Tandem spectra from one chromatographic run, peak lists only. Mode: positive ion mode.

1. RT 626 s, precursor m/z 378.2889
81.0717 20
84.0164 25
85.0993 26
89.0597 19
96.0843 20
99.1149 25
109.0986 36
112.0324 67
112.9926 20
121.0324 23
130.9991 30
149.0135 61
151.0168 22
167.0215 90
191.0069 24
217.8887 24
223.0482 112
224.0527 33
225.0450 26
226.1476 26
245.1554 44
254.1624 20
267.2655 76
268.2706 26
316.8928 30
337.1546 30
341.2363 120
341.3004 143
342.3058 47
347.1253 30
359.1988 26
359.2490 326
359.3163 156
360.3356 37
364.0583 21
378.2910 1000

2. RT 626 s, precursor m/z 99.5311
79.0222 219
88.0035 234
97.0098 1000
97.0259 277

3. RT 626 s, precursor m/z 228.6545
90.9758 303
110.1081 182
114.0259 500
117.9792 485
143.0508 318
145.0409 379
145.0600 455
149.0133 652
163.9668 303
166.1676 318
167.0216 576
168.0455 455
175.0021 394
175.0330 743
186.9687 364
187.0052 258
187.0392 682
187.2171 515
188.0414 424
191.0302 364
201.0509 303
202.1077 364
203.0639 546
205.9994 364
208.1375 1000
209.9541 394
211.0732 349
214.0564 879
217.1495 925

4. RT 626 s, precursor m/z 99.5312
84.9962 361
88.0049 349
88.0281 361
96.0078 385
97.0073 1000
97.0280 374
98.0077 301

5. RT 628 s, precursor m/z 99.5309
79.0004 140
79.0182 77
88.0099 268
88.0266 162
92.9513 94
96.9891 140
97.0098 1000
98.0074 315

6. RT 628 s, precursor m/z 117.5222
75.9254 353
76.9286 618
93.0307 530
94.9433 1000
96.9802 824
115.0098 500

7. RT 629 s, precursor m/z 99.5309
88.0047 890
96.0066 206
97.0094 1000
98.0088 181

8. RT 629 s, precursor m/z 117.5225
76.9318 1000
112.9487 565

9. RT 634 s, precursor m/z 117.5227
116.9738 1000
117.0666 92
117.9567 221
117.9799 196
118.0150 92

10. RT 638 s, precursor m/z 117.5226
108.0249 1000

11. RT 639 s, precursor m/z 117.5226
76.9338 1000
116.0216 909

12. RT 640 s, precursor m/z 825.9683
133.0690 52
173.0834 62
246.9222 80
258.0561 77
263.9077 86
282.1278 108
335.9200 65
453.9482 55
458.0738 52
471.9121 77
524.3938 52
529.2114 52
531.1291 74
542.2267 77
561.9152 58
563.4081 102
581.9244 52
599.6719 65
603.4340 80
634.7610 77
675.7204 52
693.9328 74
703.1832 74
704.1107 77
711.9164 68
738.5524 71
750.3532 52
751.3738 80
760.6066 80
767.2362 74
784.7646 55
797.0455 68
807.4836 68
822.0368 123
822.4199 55
825.9711 1000

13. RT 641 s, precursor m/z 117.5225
94.9427 694
112.9534 1000

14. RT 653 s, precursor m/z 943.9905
99.9795 71
126.0654 78
254.1538 100
349.2367 119
450.9719 104
493.2408 48
594.6891 89
595.4053 63
601.4883 119
624.7581 67
672.6195 52
683.6439 71
698.6447 48
716.0825 74
722.6755 45
729.5737 63
734.4620 41
764.9484 59
768.7302 59
772.8883 59
782.6020 48
784.0916 71
796.5392 63
812.8387 63
827.5812 45
830.5816 71
832.5539 59
846.4850 52
847.8149 52
851.0927 108
868.4940 82
881.9026 67
888.4742 45
895.3978 56
901.9390 74
943.9929 1000

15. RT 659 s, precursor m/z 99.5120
78.9954 311
79.0158 264
88.0046 924
97.0095 1000
97.0270 481
98.0073 962

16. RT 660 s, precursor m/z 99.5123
87.9905 140
88.0041 135
89.0062 150
97.0083 1000
98.0071 155

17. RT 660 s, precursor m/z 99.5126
85.9093 269
88.0215 1000
89.9054 115
96.0116 346
97.0103 779
97.0295 202
98.0055 289

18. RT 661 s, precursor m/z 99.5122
88.0026 968
88.0903 261
89.0055 236
96.0098 153
97.0075 1000
98.0103 318

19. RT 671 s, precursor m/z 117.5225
116.0269 269
116.9713 1000
117.0470 289
117.9561 279
117.9769 336

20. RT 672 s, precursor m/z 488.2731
85.0253 57
121.0615 32
137.0326 57
152.0189 47
156.0378 49
156.1107 34
159.1171 39
173.0157 45
188.9805 36
201.0119 36
229.0830 41
230.1360 49
245.1302 68
268.1396 42
280.1319 34
285.0389 45
317.1838 207
321.2443 53
324.9463 34
330.8567 52
331.3709 50
335.1883 160
335.2728 37
336.1932 41
336.7107 42
349.1657 60
349.6641 68
409.2886 73
425.7206 36
426.3597 41
465.7761 62
469.3137 36
484.2735 37
486.1019 57
486.1615 44
488.2744 1000

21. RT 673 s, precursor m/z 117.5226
74.9368 596
76.9319 532
112.9551 1000

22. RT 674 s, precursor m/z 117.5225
76.9335 759
100.9560 517
104.0165 1000
104.9435 793
114.0199 655

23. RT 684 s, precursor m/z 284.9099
80.9460 280
84.0898 215
85.0994 458
116.9684 262
129.0116 299
138.0678 234
139.0106 224
178.0100 206
202.8934 243
210.0111 234
210.8774 224
220.8707 224
228.9032 336
229.0295 290
233.8537 168
235.8924 149
238.8784 280
238.9174 224
239.0151 159
241.0445 280
243.0708 346
244.0778 206
249.8739 271
251.8922 551
252.8946 280
253.9204 206
259.8943 187
261.0887 336
261.8968 1000
262.8931 252
264.8849 224
279.9115 748
280.8949 224
281.1859 262
281.9099 177
283.2933 299

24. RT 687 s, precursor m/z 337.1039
83.0190 314
85.0672 886
87.0364 629
203.8776 629
210.9301 457
219.2192 914
225.1159 686
226.2268 486
230.8641 514
233.2223 771
240.2257 514
249.8658 800
254.8384 543
289.8185 1000
291.8588 428
294.9444 457
296.3220 600
303.1461 828
306.8719 514
331.8760 743
335.3045 771

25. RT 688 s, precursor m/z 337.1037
82.0682 88
175.9204 99
184.9976 169
214.8742 85
248.8669 77
256.8533 77
270.8538 44
276.8651 132
289.8900 70
297.0191 81
303.3058 81
309.8999 44
315.9879 96
321.3190 88
327.9140 88
331.8820 51
335.2628 51
335.2947 70
337.1052 1000

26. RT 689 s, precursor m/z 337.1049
111.1159 121
149.1277 82
156.8904 69
165.1420 99
173.1402 99
184.1848 103
208.9151 82
212.2004 134
216.8799 121
222.1849 121
226.2169 95
230.8677 108
261.2664 52
267.1281 86
274.8292 112
288.8518 78
296.8714 103
304.3134 73
305.3738 116
306.8685 121
308.8948 78
309.9079 65
331.9077 91
335.1895 91
335.2135 73
335.2534 159
335.2972 116
337.1039 1000

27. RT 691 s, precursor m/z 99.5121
76.9322 81
83.0834 97
88.0030 177
88.1226 141
92.0726 73
92.9462 181
93.9977 149
97.0102 1000
98.0094 331

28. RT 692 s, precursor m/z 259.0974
115.9639 174
158.0693 104
187.0303 52
189.0578 87
190.0559 83
194.8620 117
202.0858 152
205.0463 87
211.9250 122
217.0493 270
229.0519 91
230.8948 174
235.8952 143
243.0774 122
244.0756 143
252.9070 57
259.0989 1000

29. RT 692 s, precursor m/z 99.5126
88.0029 352
88.9994 159
92.9446 97
97.0095 1000

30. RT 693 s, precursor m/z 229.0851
119.9743 206
131.0381 77
136.9552 113
147.9506 56
152.0574 105
161.0039 81
163.9630 117
173.0956 101
175.0417 69
177.9257 60
179.9791 73
184.9669 85
186.9817 77
187.1229 101
189.0714 113
200.0381 52
213.0428 141
222.9185 60
229.0826 1000

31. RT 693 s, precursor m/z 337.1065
83.0830 61
97.0869 91
115.9640 68
123.9194 110
193.0745 58
219.8681 61
223.0990 74
225.0325 110
240.2265 39
241.9003 52
271.1537 58
281.2930 61
282.2877 136
294.3006 87
306.8739 110
310.8670 58
314.8712 78
324.8813 55
327.8244 61
329.8830 68
330.8084 36
333.8603 65
335.2181 65
337.1053 1000

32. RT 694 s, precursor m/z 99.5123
74.9378 67
88.0061 77
97.0102 1000
98.0044 45

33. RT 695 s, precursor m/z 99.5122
88.0037 375
89.0010 103
97.0097 1000
98.0073 131

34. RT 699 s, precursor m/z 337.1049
118.8707 98
149.0690 59
162.9062 68
169.8848 91
179.8771 36
180.0769 72
190.8983 72
197.0483 55
202.0703 68
251.0689 59
296.3323 72
301.2972 124
311.8976 46
321.3211 39
329.8811 85
332.8642 98
335.2628 59
337.1048 1000

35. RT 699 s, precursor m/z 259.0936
115.9613 788
133.9760 757
135.9698 485
153.9924 757
194.8696 485
204.8678 666
207.8832 666
210.9224 788
213.0522 485
215.0752 515
216.0387 485
217.0485 394
217.0853 727
218.0519 575
230.0529 575
230.8849 485
234.9044 697
234.9358 697
235.8894 394
243.0696 1000
243.1055 485
253.9095 1000

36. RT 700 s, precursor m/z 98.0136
88.0064 1000
98.0134 540

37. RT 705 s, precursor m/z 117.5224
97.0067 1000

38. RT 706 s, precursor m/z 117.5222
75.0687 710
76.9323 1000
92.9478 613
94.9440 581
107.0191 903

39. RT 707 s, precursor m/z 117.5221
74.9387 316
94.9445 1000
95.9443 333

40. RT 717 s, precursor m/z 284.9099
80.9460 66
119.0855 70
129.1227 66
139.0028 78
169.1865 89
178.1627 85
210.8847 166
211.8807 81
216.9139 70
216.9326 89
217.9033 148
218.8623 96
228.8838 107
230.8952 66
232.8729 136
236.8825 100
238.8759 144
239.2432 92
241.2669 92
242.2798 103
243.8930 162
245.8822 111
246.9078 136
251.9056 100
256.8946 292
261.8528 100
261.8960 1000
263.8872 66
269.9151 78
279.8223 81
279.9073 720
280.9051 129
281.8482 103
281.9044 210
283.2047 89
283.2805 107

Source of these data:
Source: Citrus sinensis
Acquired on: maXis 4G
Preparation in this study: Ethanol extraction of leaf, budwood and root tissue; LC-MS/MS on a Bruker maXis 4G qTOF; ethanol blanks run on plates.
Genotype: rootstock Sour Orange
Strain: Parson Brown scion
Setting: orchard grove
Extract: ethanol
Material: Leaf
Health: Survivor
Disease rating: 1
Dataset: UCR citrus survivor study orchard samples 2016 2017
